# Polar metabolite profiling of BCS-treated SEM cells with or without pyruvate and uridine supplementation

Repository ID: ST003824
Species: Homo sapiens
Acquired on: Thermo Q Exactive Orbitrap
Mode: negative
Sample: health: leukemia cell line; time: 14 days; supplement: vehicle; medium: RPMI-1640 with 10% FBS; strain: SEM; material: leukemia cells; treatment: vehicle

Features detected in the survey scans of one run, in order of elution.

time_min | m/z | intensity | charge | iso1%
10.26 | 454.571 | 6.3e4 | - | -
10.27 | 251.017 | 6.8e4 | - | -
10.28 | 139.023 | 1.6e5 | - | -
10.28 | 258.038 | 1.1e5 | - | -
10.28 | 74.025 | 7.7e4 | - | -
10.28 | 153.990 | 6.1e4 | - | -
10.28 | 157.014 | 6.1e4 | - | -
10.28 | 113.061 | 6.0e4 | - | -
10.28 | 144.030 | 5.7e4 | - | -
10.30 | 366.068 | 8.9e4 | - | -
10.30 | 377.016 | 6.5e4 | - | -
10.31 | 613.142 | 2.3e5 | 1 | 28
10.31 | 253.050 | 7.6e4 | - | -
10.31 | 580.957 | 7.4e4 | - | -
10.31 | 199.097 | 7.4e4 | - | -
10.31 | 200.020 | 7.3e4 | - | -
10.31 | 197.914 | 7.0e4 | - | -
10.31 | 440.998 | 7.0e4 | - | -
10.33 | 406.031 | 3.2e5 | - | -
10.33 | 341.073 | 4.6e5 | - | -
10.33 | 424.041 | 4.3e5 | - | -
10.33 | 390.981 | 6.6e4 | - | -
10.33 | 836.083 | 5.9e4 | - | -
10.33 | 200.974 | 5.9e4 | - | -
10.36 | 407.027 | 1.2e6 | 1 | 13
10.36 | 96.977 | 1.3e5 | - | -
10.36 | 154.981 | 8.1e4 | - | -
10.36 | 417.052 | 7.8e4 | - | -
10.36 | 365.009 | 6.9e4 | - | -
10.36 | 422.075 | 5.9e4 | - | -
10.38 | 755.080 | 2.5e5 | 1 | 26
10.38 | 421.024 | 1.6e5 | - | -
10.38 | 377.034 | 1.4e5 | - | -
10.38 | 399.042 | 1.2e5 | 1 | 24
10.38 | 177.092 | 6.8e4 | - | -
10.41 | 415.036 | 1.8e5 | 1 | 15
10.41 | 173.082 | 9.4e4 | - | -
10.41 | 197.999 | 8.0e4 | - | -
10.41 | 208.986 | 6.7e4 | - | -
10.41 | 112.999 | 6.2e4 | - | -
10.41 | 342.076 | 6.1e4 | - | -
10.41 | 381.006 | 5.8e4 | - | -
10.43 | 306.985 | 7.1e5 | 1 | 13
10.43 | 423.022 | 6.3e5 | 1 | 12
10.43 | 422.026 | 1.9e5 | - | -
10.43 | 365.994 | 6.6e4 | - | -
10.43 | 105.019 | 1.1e6 | - | -
10.43 | 257.981 | 5.4e5 | 1 | 11
10.43 | 578.960 | 3.8e5 | 1 | 25
10.43 | 228.996 | 3.3e5 | 1 | 8
10.43 | 437.019 | 1.6e5 | 1 | 16
10.43 | 602.987 | 9.1e4 | - | -
10.43 | 310.988 | 7.4e4 | - | -
10.43 | 118.998 | 7.0e4 | - | -
10.43 | 168.984 | 6.6e4 | - | -
10.43 | 175.035 | 5.9e4 | - | -
10.45 | 459.001 | 6.5e4 | - | -
10.46 | 106.996 | 4.0e5 | - | -
10.46 | 175.017 | 1.5e5 | - | -
10.46 | 294.083 | 1.0e5 | - | -
10.46 | 201.113 | 6.6e4 | - | -
10.48 | 197.977 | 2.1e5 | - | -
10.48 | 146.025 | 8.0e4 | - | -
10.48 | 173.045 | 6.0e4 | - | -
10.51 | 200.020 | 6.5e4 | - | -
10.51 | 199.134 | 6.2e4 | - | -
10.51 | 155.108 | 6.0e4 | - | -
10.53 | 347.041 | 8.3e4 | - | -
10.53 | 140.012 | 7.1e4 | - | -
10.56 | 381.981 | 5.2e5 | - | -
10.56 | 197.994 | 1.8e5 | - | -
10.56 | 383.976 | 5.9e4 | - | -
10.59 | 143.035 | 7.4e4 | - | -
10.59 | 152.035 | 6.9e4 | - | -
10.59 | 138.014 | 6.5e4 | - | -
10.61 | 364.991 | 1.2e6 | 1 | 14
10.61 | 391.032 | 1.1e6 | - | -
10.61 | 375.037 | 6.8e5 | 1 | 15
10.61 | 409.043 | 5.9e5 | - | -
10.61 | 351.057 | 4.1e5 | - | -
10.61 | 359.042 | 3.9e5 | 1 | 13
10.61 | 393.048 | 3.5e5 | - | -
10.61 | 201.004 | 3.3e5 | - | -
10.61 | 570.997 | 3.1e5 | - | -
10.61 | 138.986 | 2.8e5 | - | -
10.61 | 103.003 | 2.7e5 | - | -
10.61 | 175.033 | 2.7e5 | - | -
10.61 | 427.053 | 2.7e5 | - | -
10.61 | 390.036 | 2.7e5 | - | -
10.61 | 175.018 | 2.6e5 | - | -
10.61 | 172.958 | 2.4e5 | - | -
10.61 | 197.978 | 2.4e5 | - | -
10.61 | 374.041 | 2.4e5 | - | -
10.61 | 175.017 | 2.3e5 | - | -
10.61 | 503.053 | 2.2e5 | - | -
10.61 | 166.054 | 1.9e5 | - | -
10.61 | 260.992 | 1.4e5 | - | -
10.61 | 373.039 | 1.2e5 | - | -
10.61 | 426.936 | 1.2e5 | - | -
10.61 | 302.051 | 1.1e5 | - | -
